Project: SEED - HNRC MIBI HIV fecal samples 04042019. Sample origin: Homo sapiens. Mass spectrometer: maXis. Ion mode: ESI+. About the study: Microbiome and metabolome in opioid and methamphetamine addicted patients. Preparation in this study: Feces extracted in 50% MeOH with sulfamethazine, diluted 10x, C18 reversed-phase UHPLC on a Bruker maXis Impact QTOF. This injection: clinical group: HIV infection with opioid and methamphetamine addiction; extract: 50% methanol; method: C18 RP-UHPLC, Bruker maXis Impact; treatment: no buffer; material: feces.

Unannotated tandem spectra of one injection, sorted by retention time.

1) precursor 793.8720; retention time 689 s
# Peak m/z	Height
793.8774	1000
226.9509	179
158.9611	121
790.7954	99
216.9216	80
790.0347	70
284.9131	56
352.8960	52
790.5335	51

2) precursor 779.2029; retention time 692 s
# Peak m/z	Height
779.1984	1000
226.9515	102
460.3213	34

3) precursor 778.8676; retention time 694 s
# Peak m/z	Height
778.8674	1000
226.9522	91
90.9755	89
775.2194	81

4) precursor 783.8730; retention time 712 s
# Peak m/z	Height
783.8738	1000
226.9485	46
158.9652	45
187.0342	37
772.6744	36

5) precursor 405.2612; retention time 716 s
# Peak m/z	Height
405.2601	1000
294.1345	49
